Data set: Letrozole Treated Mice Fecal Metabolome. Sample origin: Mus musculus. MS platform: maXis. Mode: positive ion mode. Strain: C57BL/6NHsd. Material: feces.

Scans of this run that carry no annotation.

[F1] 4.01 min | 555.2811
{[120.084,23],[132.081,12],[134.060,18],[136.035,100],[140.039,11],[221.081,17],[221.130,14],[229.086,10],[263.134,22],[263.181,12],[265.153,41],[267.182,10],[337.098,11],[338.104,11],[383.158,10],[405.167,10],[511.253,13],[555.281,32]}

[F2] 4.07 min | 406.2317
{[82.059,22],[86.091,39],[100.069,50],[109.092,17],[112.108,100],[113.112,20],[120.078,32],[126.122,56],[130.056,18],[135.075,12],[166.085,19],[168.132,13],[169.129,67],[170.139,14],[192.097,18],[213.156,39],[214.159,26],[305.182,23]}

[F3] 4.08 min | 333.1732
{[105.029,85],[106.032,9],[149.056,100],[150.060,20],[165.067,10],[179.083,11],[183.077,9],[197.094,7],[207.078,13],[210.065,16],[211.073,11],[221.093,16],[225.088,29],[226.094,9],[249.087,23],[253.083,16],[267.098,18],[271.094,19]}

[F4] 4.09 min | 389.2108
{[249.090,12],[311.076,18],[315.054,16],[317.190,100],[318.195,17],[325.070,25],[327.107,24],[328.108,13],[335.074,31],[351.048,14],[353.083,57],[354.091,24],[369.061,52],[370.059,13],[371.092,63],[372.097,26],[387.073,47],[389.214,22]}

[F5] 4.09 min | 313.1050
{[105.029,100],[107.046,22],[149.057,58],[165.065,14],[178.074,14],[179.082,26],[183.077,12],[197.092,12],[206.069,14],[207.076,28],[210.065,28],[211.071,15],[221.093,27],[225.087,55],[249.090,37],[253.084,17],[267.101,36],[277.087,24]}

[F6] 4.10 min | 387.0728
{[249.042,31],[267.055,19],[267.095,15],[317.059,18],[317.190,73],[325.075,45],[327.106,22],[335.076,24],[343.084,33],[345.116,16],[351.056,15],[352.059,15],[353.086,81],[369.060,58],[370.072,19],[371.089,45],[372.099,21],[387.069,100]}

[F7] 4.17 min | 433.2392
{[77.033,6],[121.096,6],[163.012,7],[166.115,6],[171.073,8],[201.009,6],[231.071,7],[232.037,8],[237.157,6],[239.172,7],[257.172,7],[280.140,6],[335.246,7],[361.213,100],[362.218,15],[397.088,7],[431.235,8],[433.238,46]}

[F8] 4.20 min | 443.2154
{[120.075,11],[137.055,16],[145.027,39],[146.032,14],[150.057,16],[177.052,100],[226.079,12],[226.200,10],[231.031,10],[233.134,14],[256.045,10],[267.165,13],[285.055,10],[293.107,10],[327.090,12],[350.181,10],[353.237,10],[409.050,14]}

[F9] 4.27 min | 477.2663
{[93.031,9],[105.016,9],[129.040,9],[145.102,11],[163.081,10],[187.142,29],[227.130,10],[268.132,9],[283.096,11],[285.186,14],[373.093,12],[391.067,9],[405.243,100],[406.259,13],[413.245,9],[459.118,9],[461.378,12],[477.265,32]}

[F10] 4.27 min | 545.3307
{[120.080,18],[131.064,12],[149.057,22],[171.018,12],[176.102,100],[178.084,28],[178.117,12],[258.123,12],[263.132,17],[281.151,13],[289.196,43],[291.164,18],[301.174,13],[317.189,19],[337.102,37],[400.169,12],[431.265,12],[436.130,11]}

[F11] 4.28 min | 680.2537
{[116.067,1],[337.101,46],[338.105,10],[365.134,100],[366.136,22],[367.138,3],[367.163,2],[367.201,1]}

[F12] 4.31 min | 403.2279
{[111.051,2],[120.074,2],[137.124,2],[139.108,2],[142.066,2],[175.079,2],[196.134,2],[235.123,2],[238.081,2],[247.123,2],[258.091,2],[274.176,2],[293.143,2],[323.233,2],[331.207,100],[332.210,18],[333.212,4],[403.230,48]}

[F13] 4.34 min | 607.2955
{[116.065,11],[120.082,11],[204.084,100],[263.137,23],[295.152,30],[299.135,11],[313.167,17],[317.170,57],[327.168,14],[337.104,63],[338.106,14],[343.186,18],[344.165,13],[345.157,13],[347.157,12],[365.127,13],[389.713,12],[464.220,12]}

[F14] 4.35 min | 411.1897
{[105.031,5],[117.030,12],[119.046,9],[134.036,4],[145.025,61],[146.028,7],[147.040,43],[147.115,5],[147.175,4],[148.045,3],[149.051,4],[177.050,100],[178.049,8],[201.085,4],[235.141,7],[241.101,5],[269.078,3],[365.212,4]}

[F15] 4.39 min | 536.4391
{[107.045,9],[107.095,8],[180.099,9],[270.064,8],[296.120,9],[297.167,9],[337.101,16],[337.256,8],[384.165,8],[386.208,10],[451.307,10],[465.370,9],[467.155,9],[467.320,9],[518.429,16],[533.264,14],[533.314,9],[536.439,100]}

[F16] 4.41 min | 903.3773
{[251.085,6],[262.163,7],[263.131,6],[308.085,6],[337.103,14],[399.098,5],[413.204,7],[433.149,6],[461.306,5],[463.182,100],[464.185,23],[496.173,6],[496.293,6],[511.295,6],[593.334,11],[594.342,9],[676.787,6],[694.318,6]}

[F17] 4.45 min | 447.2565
{[97.096,6],[105.031,7],[124.070,6],[134.083,7],[140.104,6],[187.112,6],[209.143,7],[219.134,9],[222.102,7],[265.092,10],[277.127,7],[287.112,7],[293.173,6],[304.155,8],[310.052,6],[375.235,100],[376.235,23],[447.253,39]}

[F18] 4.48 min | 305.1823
{[94.065,1],[106.063,2],[106.088,1],[107.069,3],[120.076,20],[121.085,14],[122.084,1],[134.095,1],[141.067,1],[162.088,9],[163.092,2],[173.128,1],[175.027,1],[180.099,100],[181.100,14],[182.105,1],[193.057,1],[229.198,1]}

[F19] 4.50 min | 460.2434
{[86.091,14],[102.051,21],[116.067,42],[120.077,100],[120.149,11],[129.051,13],[137.057,22],[170.114,52],[171.117,19],[215.192,12],[229.183,12],[263.140,16],[269.182,14],[277.189,12],[285.174,18],[345.152,12],[366.138,12],[458.223,12]}

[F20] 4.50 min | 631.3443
{[116.065,15],[199.139,8],[202.085,15],[257.119,9],[323.155,10],[327.164,100],[328.168,25],[337.101,12],[337.165,8],[370.290,10],[373.235,8],[416.179,9],[417.667,8],[447.670,9],[507.219,8],[519.228,8],[531.254,10],[629.372,9]}

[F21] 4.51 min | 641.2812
{[149.059,10],[215.134,12],[231.167,11],[267.202,17],[283.109,12],[300.111,11],[312.200,10],[324.196,14],[327.169,100],[328.164,29],[331.118,11],[337.102,48],[355.193,14],[369.060,12],[372.255,10],[406.202,12],[461.668,11],[638.209,10]}

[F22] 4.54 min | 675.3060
{[105.032,9],[149.055,26],[163.073,31],[164.077,9],[180.097,36],[181.106,9],[291.148,4],[337.103,70],[339.181,3],[343.166,3],[365.135,100],[373.125,3],[380.813,3],[383.127,40],[384.139,8],[470.260,6],[471.261,3],[631.272,3]}

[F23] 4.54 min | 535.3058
{[109.099,10],[116.064,9],[130.084,20],[185.124,11],[206.114,9],[247.121,9],[261.131,15],[272.129,9],[323.202,11],[337.109,21],[355.221,12],[370.198,10],[402.197,9],[413.240,10],[463.284,47],[464.288,9],[533.349,12],[535.305,100]}

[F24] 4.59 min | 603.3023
{[116.066,18],[178.108,11],[210.114,10],[227.099,27],[245.106,10],[251.134,14],[263.137,19],[269.150,15],[297.191,11],[313.176,100],[314.182,19],[325.931,10],[337.099,12],[341.175,23],[342.174,10],[365.131,14],[493.194,12],[601.270,10]}

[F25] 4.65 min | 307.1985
{[84.093,5],[97.985,5],[105.063,12],[119.080,6],[122.092,100],[123.099,18],[130.067,6],[136.109,10],[138.090,5],[164.102,27],[171.076,5],[175.148,5],[182.114,65],[183.114,8],[221.063,6],[228.035,5],[247.175,5],[249.131,5]}

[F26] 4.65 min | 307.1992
{[91.054,4],[105.066,4],[107.078,5],[108.076,12],[109.083,4],[110.092,5],[122.093,100],[122.151,4],[123.077,5],[123.096,14],[134.091,4],[136.110,13],[159.102,3],[164.038,3],[164.106,10],[182.115,35],[183.119,6],[247.174,3]}

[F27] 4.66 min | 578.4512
{[225.072,4],[248.129,4],[265.174,6],[289.081,4],[337.102,14],[365.131,7],[366.129,4],[394.842,5],[431.203,5],[439.174,4],[439.252,4],[448.340,7],[524.433,4],[537.309,4],[542.429,11],[560.443,20],[561.446,4],[578.451,100]}

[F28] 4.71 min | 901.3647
{[147.040,10],[155.077,9],[180.100,9],[263.140,12],[415.319,9],[446.181,9],[453.146,9],[477.278,9],[493.410,15],[535.745,9],[542.675,9],[553.158,9],[587.258,9],[593.329,16],[623.296,9],[774.177,10],[899.357,10],[901.366,100]}

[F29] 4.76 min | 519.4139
{[139.109,6],[145.098,7],[205.163,5],[215.074,6],[258.086,6],[291.225,6],[295.234,6],[303.058,7],[412.322,6],[430.319,8],[431.337,7],[448.337,20],[501.277,6],[501.408,9],[501.442,7],[502.403,6],[517.397,8],[519.412,100]}

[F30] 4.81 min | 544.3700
{[105.029,16],[116.068,13],[201.159,13],[257.149,14],[298.208,14],[333.173,14],[337.098,19],[411.220,54],[412.221,24],[429.234,87],[430.234,15],[447.239,39],[465.252,25],[509.182,19],[511.211,12],[527.198,100],[528.195,21],[529.228,12]}

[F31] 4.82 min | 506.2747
{[105.061,5],[159.115,6],[187.144,6],[189.162,5],[199.150,4],[200.149,7],[201.158,4],[213.162,13],[227.174,5],[245.162,5],[246.156,4],[247.165,5],[261.183,6],[319.238,6],[337.249,6],[355.259,100],[356.263,25],[373.275,20]}

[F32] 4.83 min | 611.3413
{[97.026,11],[123.030,8],[130.057,8],[149.056,11],[180.099,100],[181.104,10],[190.120,10],[202.081,8],[303.170,30],[304.176,8],[332.198,8],[337.092,9],[338.102,9],[352.262,8],[413.262,11],[414.266,8],[468.246,10],[554.311,8]}

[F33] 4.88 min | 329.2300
{[105.029,63],[105.065,11],[106.072,5],[109.058,5],[146.060,6],[149.056,100],[153.013,4],[169.099,7],[183.111,4],[195.075,6],[211.015,4],[234.145,5],[271.079,5],[278.008,8],[285.272,4],[293.103,5],[301.134,6],[315.046,6]}

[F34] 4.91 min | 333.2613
{[77.031,4],[93.064,2],[93.080,3],[95.081,5],[105.029,78],[105.066,2],[106.032,8],[107.042,2],[121.095,2],[131.080,2],[137.058,2],[145.097,6],[147.078,3],[149.056,100],[149.142,3],[150.060,12],[211.108,2],[316.055,2]}

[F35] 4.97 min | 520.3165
{[110.070,2],[115.072,2],[117.064,2],[132.103,3],[137.092,3],[145.097,2],[164.074,3],[188.057,2],[205.078,2],[290.183,2],[337.095,5],[389.255,3],[421.245,3],[447.290,100],[448.296,23],[449.302,3],[502.290,2],[520.317,29]}

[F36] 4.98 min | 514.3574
{[103.070,17],[120.076,6],[131.066,100],[132.070,8],[151.104,8],[153.090,8],[189.107,12],[196.116,6],[199.110,7],[247.160,6],[271.097,8],[310.184,9],[354.188,6],[369.189,7],[442.689,6],[447.255,6],[447.296,13],[465.258,7]}

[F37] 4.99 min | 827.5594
{[157.128,12],[185.126,14],[215.141,13],[231.163,36],[253.192,13],[263.139,22],[284.194,27],[337.101,27],[383.269,31],[385.243,23],[433.182,15],[445.301,12],[480.319,12],[569.405,13],[579.389,12],[580.378,12],[612.428,13],[827.556,100]}

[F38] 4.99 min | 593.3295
{[180.098,13],[279.158,16],[299.135,24],[301.151,12],[337.108,36],[343.163,71],[344.169,100],[345.187,26],[346.188,12],[349.199,12],[365.137,16],[429.659,14],[466.239,33],[468.240,16],[469.252,30],[470.273,14],[591.206,12],[591.342,19]}

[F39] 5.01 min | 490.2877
{[86.093,19],[116.066,43],[137.058,4],[139.089,4],[147.114,6],[149.092,4],[159.116,4],[173.127,4],[211.180,6],[229.148,12],[234.147,100],[235.147,26],[262.141,14],[355.261,4],[402.221,4],[431.259,4],[447.236,6],[465.254,6]}

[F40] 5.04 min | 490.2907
{[86.089,15],[105.063,6],[116.066,27],[121.101,6],[166.049,6],[229.154,16],[234.145,100],[235.154,16],[262.143,13],[309.081,7],[337.251,7],[355.266,8],[411.216,6],[429.231,16],[431.273,22],[447.238,20],[448.230,6],[465.249,15]}

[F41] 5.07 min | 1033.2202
{[355.262,31],[356.267,12],[373.272,100],[391.281,32],[392.287,14],[409.290,21],[431.278,30],[624.426,11],[624.926,25],[625.417,16],[817.580,30],[818.576,24],[819.581,11],[828.571,15],[829.073,45],[829.570,23],[839.572,66],[840.568,25]}

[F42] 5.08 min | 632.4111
{[213.132,13],[303.161,12],[318.661,11],[337.098,17],[355.260,44],[356.261,17],[365.130,22],[373.267,18],[374.265,12],[387.192,10],[402.274,10],[431.270,27],[432.274,11],[465.250,11],[483.256,10],[519.773,10],[564.238,12],[632.411,100]}

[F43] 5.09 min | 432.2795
{[143.076,39],[201.158,41],[202.146,41],[213.162,100],[214.172,52],[216.095,40],[229.078,45],[253.188,48],[273.155,46],[334.173,41],[337.200,63],[342.233,40],[351.145,53],[371.211,87],[391.196,47],[402.255,48],[411.228,49],[430.238,43]}

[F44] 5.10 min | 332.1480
{[105.029,68],[105.058,3],[109.096,2],[134.101,2],[149.056,100],[149.090,4],[150.059,12],[151.109,3],[157.098,2],[163.093,2],[173.059,2],[193.066,2],[241.188,4],[269.194,2],[287.198,3],[294.186,3],[315.238,2],[330.217,2]}

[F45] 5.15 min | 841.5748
{[284.194,30],[298.206,22],[328.219,9],[337.105,9],[381.243,12],[383.266,22],[399.262,10],[429.255,12],[459.317,12],[484.305,11],[494.332,16],[498.328,10],[512.275,23],[579.386,9],[593.400,12],[597.392,21],[611.408,11],[841.574,100]}

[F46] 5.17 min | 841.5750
{[185.127,23],[245.184,18],[284.193,50],[285.199,10],[298.211,27],[328.221,15],[383.265,19],[431.270,10],[451.325,9],[480.314,17],[484.316,12],[498.325,9],[512.261,11],[579.385,16],[593.398,10],[597.399,15],[710.478,14],[841.574,100]}

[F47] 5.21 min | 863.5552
{[136.065,7],[289.177,5],[335.186,6],[337.101,9],[355.257,9],[357.167,5],[373.268,6],[379.291,11],[431.276,11],[453.247,8],[454.251,5],[455.192,5],[457.202,8],[465.755,7],[489.089,5],[491.313,7],[504.156,6],[863.555,100]}

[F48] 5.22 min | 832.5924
{[337.247,10],[353.247,16],[355.261,68],[356.266,11],[371.256,11],[373.272,100],[374.277,23],[389.267,20],[390.269,9],[391.282,62],[392.284,14],[426.320,31],[429.259,12],[431.274,18],[624.924,10],[625.424,11],[632.410,41],[632.912,21]}

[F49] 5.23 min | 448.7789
{[147.114,13],[159.113,25],[337.252,24],[353.243,14],[355.263,58],[356.266,25],[373.276,22],[401.249,16],[419.259,15],[420.265,11],[429.236,22],[430.233,12],[431.267,30],[437.270,25],[445.226,14],[446.278,33],[446.776,19],[447.241,100]}

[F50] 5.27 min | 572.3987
{[97.055,9],[103.067,9],[110.066,10],[117.086,12],[131.066,100],[147.017,9],[189.128,10],[251.093,11],[318.218,12],[323.163,10],[337.098,18],[337.245,9],[355.261,19],[365.141,10],[445.160,10],[447.247,13],[478.675,10],[556.366,10]}

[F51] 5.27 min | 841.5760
{[185.124,9],[215.135,5],[284.197,14],[349.233,4],[355.261,5],[369.278,5],[379.299,5],[397.274,15],[431.275,100],[432.280,21],[450.281,5],[480.317,15],[498.323,12],[583.434,4],[593.397,10],[611.411,17],[724.493,8],[841.573,50]}

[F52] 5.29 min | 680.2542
{[230.158,1],[335.188,1],[337.102,50],[338.105,10],[339.109,1],[353.224,1],[363.251,1],[365.134,100],[366.138,23],[367.140,4],[375.177,1]}

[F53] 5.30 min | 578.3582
{[137.093,3],[141.064,2],[240.107,2],[245.154,3],[290.194,2],[317.184,2],[337.101,6],[389.246,3],[443.263,3],[449.085,2],[475.332,2],[487.328,2],[505.270,2],[505.333,100],[506.335,22],[507.336,7],[543.269,2],[578.356,60]}

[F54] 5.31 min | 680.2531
{[151.064,1],[337.101,40],[338.105,10],[339.103,1],[353.231,1],[365.134,100],[366.137,25],[367.140,3]}

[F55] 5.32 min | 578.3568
{[107.080,3],[110.067,3],[135.113,5],[136.073,3],[183.096,3],[273.101,4],[337.047,3],[337.105,18],[351.082,3],[374.187,4],[375.071,3],[436.184,3],[447.290,4],[505.331,100],[506.340,18],[507.341,5],[576.343,3],[578.356,71]}

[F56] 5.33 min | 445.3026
{[153.100,14],[159.113,22],[181.090,27],[189.125,9],[207.182,10],[229.229,9],[274.176,10],[281.150,8],[293.050,9],[312.172,9],[314.130,8],[325.056,9],[333.102,9],[355.263,12],[390.721,12],[426.877,8],[427.249,14],[445.299,100]}

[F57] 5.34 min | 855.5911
{[185.128,8],[245.183,7],[298.210,24],[328.220,10],[381.243,10],[397.276,12],[427.290,9],[445.299,11],[459.318,10],[480.317,13],[494.329,9],[498.325,8],[512.349,12],[593.404,16],[611.405,17],[612.413,11],[724.513,8],[855.589,100]}

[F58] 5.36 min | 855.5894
{[185.126,15],[215.134,11],[245.182,16],[284.193,40],[298.209,28],[328.225,9],[381.247,12],[397.280,30],[480.319,15],[494.334,8],[498.329,11],[499.333,8],[593.403,20],[611.410,22],[612.412,10],[724.497,13],[725.501,8],[855.590,100]}

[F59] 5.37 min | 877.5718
{[109.104,3],[177.050,3],[189.111,3],[247.133,3],[267.178,3],[363.313,3],[430.267,4],[432.268,3],[442.223,3],[451.247,3],[467.226,3],[470.186,5],[615.223,3],[666.356,3],[764.495,3],[873.546,6],[875.424,3],[877.570,100]}

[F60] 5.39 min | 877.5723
{[131.082,4],[167.123,3],[177.051,6],[201.794,3],[224.160,3],[305.244,3],[331.221,3],[352.192,3],[357.272,4],[381.306,3],[382.320,3],[418.202,3],[506.345,3],[521.084,4],[833.527,3],[874.545,4],[875.552,3],[877.570,100]}
